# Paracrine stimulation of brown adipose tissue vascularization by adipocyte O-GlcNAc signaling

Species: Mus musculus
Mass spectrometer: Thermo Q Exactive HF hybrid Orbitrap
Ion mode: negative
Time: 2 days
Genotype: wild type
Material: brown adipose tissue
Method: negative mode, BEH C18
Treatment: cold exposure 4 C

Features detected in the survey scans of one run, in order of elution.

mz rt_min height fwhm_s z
102.957 10.24 8.3e4 5 -
146.966 10.24 2.0e4 3 -
442.354 10.24 1.7e4 3 -
366.226 10.26 6.9e4 3 -
391.262 10.27 3.1e5 3 -
393.259 10.27 9.2e4 2 -
407.187 10.27 2.5e4 136 -
233.007 10.27 1.7e4 13 -
157.051 10.27 1.4e4 14 -
401.291 10.28 2.3e5 3 1
421.226 10.28 1.2e5 5 1
566.346 10.28 8.3e4 2 -
279.949 10.28 7.8e4 2 -
282.557 10.28 7.3e4 2 -
553.197 10.28 6.3e4 4 -
488.314 10.28 6.0e4 4 -
637.543 10.28 5.8e4 2 -
421.186 10.28 4.4e4 5 -
719.566 10.28 3.5e4 2 -
857.522 10.28 3.3e4 3 -
627.540 10.28 3.3e4 5 -
853.583 10.28 3.1e4 12 -
810.567 10.28 2.8e4 5 -
298.246 10.28 2.8e4 5 -
168.949 10.28 2.8e4 4 -
375.257 10.28 2.6e4 12 -
87.310 10.28 1.5e4 5 -
108.996 10.28 1.2e4 3 -
280.928 10.29 3.0e5 4 3
485.210 10.29 1.2e5 4 1
317.225 10.29 1.1e5 3 -
898.582 10.29 9.6e4 22 1
746.514 10.29 9.1e4 6 1
353.215 10.29 7.7e4 3 -
351.290 10.29 6.7e4 3 -
281.930 10.29 5.7e4 4 -
183.010 10.29 5.5e4 2 -
596.357 10.29 5.5e4 3 -
653.474 10.29 5.4e4 4 -
309.174 10.29 5.4e4 3 -
333.262 10.29 5.3e4 3 -
269.212 10.29 5.2e4 32 -
180.034 10.29 4.9e4 4 -
152.986 10.29 4.9e4 4 -
81.297 10.29 4.5e4 3 -
409.180 10.29 4.2e4 4 -
77.793 10.29 4.1e4 3 -
405.268 10.29 3.7e4 4 -
790.503 10.29 3.4e4 10 -
411.206 10.29 3.1e4 4 -
233.155 10.29 3.1e4 96 -
343.995 10.29 3.0e4 6 -
832.513 10.29 2.8e4 9 -
792.557 10.29 2.4e4 7 -
95.952 10.29 2.3e4 4 -
353.200 10.29 2.2e4 5 -
183.033 10.29 2.2e4 4 -
94.320 10.29 2.2e4 12 -
646.428 10.29 2.0e4 5 -
153.019 10.29 1.8e4 6 -
166.970 10.29 1.7e4 4 -
71.013 10.29 1.5e4 3 -
177.041 10.29 1.4e4 14 -
152.035 10.29 1.4e4 12 -
70.564 10.29 3.1e5 4 -
455.250 10.29 3.0e5 3 1
828.578 10.29 2.7e5 27 1
764.527 10.29 2.6e5 5 1
740.525 10.29 2.3e5 5 1
491.314 10.29 1.9e5 2 1
585.486 10.29 1.9e5 4 1
450.299 10.29 1.8e5 2 -
381.174 10.29 1.3e5 4 -
613.525 10.29 1.2e5 5 1
772.532 10.29 1.1e5 6 1
506.325 10.29 1.1e5 4 1
70.565 10.29 9.7e4 4 -
653.585 10.29 8.0e4 4 1
284.256 10.29 7.4e4 4 -
282.240 10.29 7.2e4 3 3
395.201 10.29 6.4e4 4 -
96.970 10.29 6.4e4 3 -
322.114 10.29 6.1e4 3 -
125.001 10.29 5.8e4 4 -
247.979 10.29 5.5e4 14 -
269.131 10.29 5.5e4 5 -
279.955 10.29 4.6e4 3 -
833.603 10.29 4.4e4 4 -
280.908 10.29 4.3e4 3 -
302.986 10.29 4.3e4 4 -
94.981 10.29 4.0e4 4 -
281.588 10.29 4.0e4 3 -
524.277 10.29 3.9e4 4 -
409.244 10.29 3.6e4 3 -
143.035 10.29 3.2e4 50 -
323.168 10.29 3.1e4 2 -
479.194 10.29 3.1e4 5 -
450.315 10.29 2.9e4 11 -
70.815 10.29 2.7e4 3 -
313.238 10.29 2.7e4 5 -
